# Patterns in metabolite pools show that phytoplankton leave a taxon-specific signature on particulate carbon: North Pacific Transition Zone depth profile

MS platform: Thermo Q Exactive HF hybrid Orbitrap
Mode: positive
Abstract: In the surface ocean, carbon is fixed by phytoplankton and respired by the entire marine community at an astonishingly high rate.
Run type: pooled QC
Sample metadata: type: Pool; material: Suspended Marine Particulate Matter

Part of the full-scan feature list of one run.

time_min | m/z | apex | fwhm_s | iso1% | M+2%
18.10 | 88.076 | 3.3e5 | 78 | 6 | -
18.12 | 175.119 | 1.4e6 | 22 | 7 | -
18.12 | 114.092 | 4.5e5 | 45 | - | -
18.20 | 84.081 | 3.3e5 | 30 | - | -
18.39 | 90.092 | 4.9e5 | 86 | - | -
18.56 | 84.081 | 3.3e5 | 5 | - | -
18.61 | 124.087 | 4.6e5 | 21 | - | -
18.65 | 84.081 | 2.6e5 | 6 | - | -
18.71 | 114.092 | 4.4e5 | 44 | - | -
18.79 | 84.081 | 3.0e5 | 26 | 11 | -
18.91 | 124.087 | 4.6e5 | 12 | - | -
18.92 | 82.014 | 8.3e5 | 49 | 3 | -
19.08 | 182.031 | 7.0e5 | 404 | - | -
19.08 | 124.087 | 4.1e5 | 18 | - | -
19.08 | 130.967 | 4.1e5 | 280 | - | -
19.29 | 124.087 | 4.1e5 | 5 | - | -
19.32 | 114.092 | 4.3e5 | 8 | - | -
19.33 | 257.933 | 2.2e5 | 15 | - | -
19.44 | 124.087 | 4.4e5 | 22 | - | -
19.62 | 103.956 | 2.3e5 | 260 | - | -
19.70 | 84.081 | 3.0e5 | 41 | 7 | -
19.74 | 61.040 | 1.2e6 | 425 | - | -
19.77 | 82.014 | 8.8e5 | 137 | - | -
19.80 | 119.090 | 3.9e5 | 146 | - | -
19.82 | 118.065 | 3.1e5 | 261 | - | -
19.83 | 90.092 | 4.9e5 | 94 | - | -
19.88 | 124.087 | 4.1e5 | 27 | - | -
20.06 | 84.081 | 2.6e5 | 14 | - | -
20.09 | 114.092 | 4.5e5 | 74 | - | -
20.12 | 130.967 | 4.3e5 | 57 | - | -
20.12 | 103.956 | 2.2e5 | 5 | - | -
20.20 | 103.956 | 2.2e5 | 77 | - | -
20.23 | 95.044 | 4.0e5 | 35 | - | -
20.23 | 138.027 | 2.1e5 | 329 | - | -
20.26 | 84.081 | 2.5e5 | 16 | - | -
20.32 | 124.087 | 4.4e5 | 8 | - | -
20.58 | 84.081 | 2.6e5 | 13 | - | -
20.62 | 114.092 | 4.5e5 | 7 | - | -
20.73 | 95.044 | 4.2e5 | 48 | - | -
20.76 | 124.087 | 4.0e5 | 12 | - | -
20.81 | 192.062 | 5.0e5 | 409 | - | -
20.81 | 84.081 | 2.5e5 | 9 | - | -
20.93 | 118.065 | 3.0e5 | 38 | - | -
20.97 | 143.048 | 9.1e5 | 410 | - | -
20.99 | 130.967 | 4.8e5 | 91 | 4 | -
21.19 | 124.087 | 3.7e5 | 15 | - | -
21.28 | 84.081 | 2.3e5 | 31 | - | -
21.47 | 95.044 | 4.0e5 | 12 | - | -
21.57 | 124.087 | 3.5e5 | 14 | - | -
21.66 | 95.044 | 3.7e5 | 6 | - | -
21.70 | 90.092 | 5.1e5 | 106 | - | -
21.75 | 151.035 | 1.6e6 | 411 | - | -
21.75 | 124.087 | 3.4e5 | 22 | - | -
21.90 | 103.956 | 2.0e5 | 13 | - | -
21.91 | 141.051 | 6.3e6 | 410 | - | -
